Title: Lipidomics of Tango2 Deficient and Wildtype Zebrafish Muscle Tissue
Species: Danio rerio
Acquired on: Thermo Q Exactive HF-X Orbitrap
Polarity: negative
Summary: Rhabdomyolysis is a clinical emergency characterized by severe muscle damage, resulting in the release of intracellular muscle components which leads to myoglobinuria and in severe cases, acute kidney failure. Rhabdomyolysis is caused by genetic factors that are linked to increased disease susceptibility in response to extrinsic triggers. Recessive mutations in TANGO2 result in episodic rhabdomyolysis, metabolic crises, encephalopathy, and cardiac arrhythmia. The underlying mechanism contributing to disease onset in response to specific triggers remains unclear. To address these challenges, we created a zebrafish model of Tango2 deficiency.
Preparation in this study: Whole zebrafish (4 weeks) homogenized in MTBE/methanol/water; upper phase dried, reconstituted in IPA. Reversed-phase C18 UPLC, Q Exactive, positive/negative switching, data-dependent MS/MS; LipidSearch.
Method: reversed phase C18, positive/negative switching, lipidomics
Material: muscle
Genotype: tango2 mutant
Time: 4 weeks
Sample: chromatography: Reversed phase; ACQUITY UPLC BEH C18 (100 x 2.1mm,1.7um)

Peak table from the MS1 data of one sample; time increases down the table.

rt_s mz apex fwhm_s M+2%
507 231.0638 4.4e5 15 -
508 507.4793 4.7e6 8 -
508 810.5337 3.6e6 10 -
508 852.4831 2.2e6 7 -
508 1538.0257 1.8e6 8 50
508 1569.9955 1.6e6 5 -
508 630.4795 1.5e6 8 -
508 1677.0992 9.1e5 7 -
508 819.5199 8.1e5 7 -
508 669.0522 7.9e5 37 -
508 370.9931 6.3e5 25 -
509 1588.0429 4.4e6 12 -
509 760.4946 2.5e6 8 -
509 1703.1139 2.0e6 5 -
509 884.4209 5.2e5 5 -
509 277.2174 4.6e5 9 -
509 762.6005 4.3e5 16 -
511 842.5360 2.6e6 7 -
511 1602.0766 2.4e6 8 56
511 229.0092 7.7e5 21 -
512 916.5353 1.6e6 7 -
512 742.4851 1.5e6 8 -
512 865.5369 1.4e6 5 -
512 708.4641 1.3e6 7 -
512 568.4594 1.2e6 8 -
512 1678.1050 1.2e6 8 -
512 1642.0667 7.3e5 9 60
512 823.0759 5.3e5 11 -
512 501.0153 3.7e5 11 -
513 586.4529 3.0e6 9 -
513 830.5006 1.8e6 18 -
513 1685.0690 1.5e6 9 60
513 806.4964 6.4e5 21 -
515 893.5218 2.3e6 11 -
515 577.5211 1.2e6 9 -
515 675.5092 1.2e6 7 -
515 1659.0491 1.1e6 13 -
515 754.4690 9.1e5 13 -
515 867.5621 7.7e5 16 -
515 560.0425 5.5e5 50 -
516 734.4785 3.3e6 8 -
516 1021.4448 2.1e6 8 33
516 774.5132 1.5e6 10 -
516 1621.0139 1.1e6 5 -
516 1626.0669 9.9e5 12 -
516 735.5301 8.3e5 7 -
517 1693.0147 2.9e6 5 -
517 886.5224 2.4e6 8 -
517 934.4368 2.1e6 6 -
517 1717.0361 2.1e6 5 -
517 745.6120 1.9e6 15 -
517 1600.0434 1.5e6 5 -
517 524.2788 1.0e6 6 -
517 980.4406 9.9e5 6 -
517 1563.0308 9.4e5 7 -
517 819.0802 4.7e5 28 -
517 353.2004 3.7e5 10 -
519 1612.0420 4.7e6 6 -
519 218.8611 3.0e6 13 -
519 537.4902 2.6e6 6 -
519 327.2334 2.1e6 9 -
519 1646.0241 1.6e6 5 -
519 725.6434 9.1e5 65 -
519 1713.0806 5.5e5 13 -
520 806.5376 3.0e6 9 -
520 846.5894 2.9e6 9 -
520 1715.0963 9.2e5 5 -
520 391.0001 6.9e5 46 -
521 1678.1113 3.5e6 6 61
521 812.5827 1.9e6 10 -
521 1661.0663 1.8e6 13 -
521 746.5147 1.7e6 8 -
521 841.5408 1.3e6 5 -
521 1465.9718 5.7e5 13 -
523 1590.0593 5.1e6 8 59
523 1664.0763 1.5e6 13 -
523 892.5344 1.3e6 8 -
523 628.0429 5.6e5 12 -
524 1629.0974 4.6e6 6 -
524 1704.1260 2.0e6 6 -
524 1637.0689 1.5e6 6 -
524 1652.0908 1.1e6 9 -
524 772.4945 8.4e5 6 -
524 279.2331 7.9e5 9 -
525 772.5318 3.6e6 6 -
525 1540.0425 3.2e6 8 47
525 858.5656 2.1e6 9 -
525 767.4886 1.6e6 5 -
525 862.6028 1.4e6 9 -
525 609.0345 7.1e5 35 -
526 786.5066 4.4e6 9 -
526 710.4785 2.6e6 8 -
526 1564.0431 2.2e6 8 -
526 843.5055 2.1e6 10 -
526 856.5537 2.0e6 8 -
526 828.4814 1.2e6 6 -
526 843.0643 8.2e5 35 -
526 559.0365 6.4e5 9 -
526 598.4531 5.1e5 5 -
528 878.5588 1.3e6 6 -
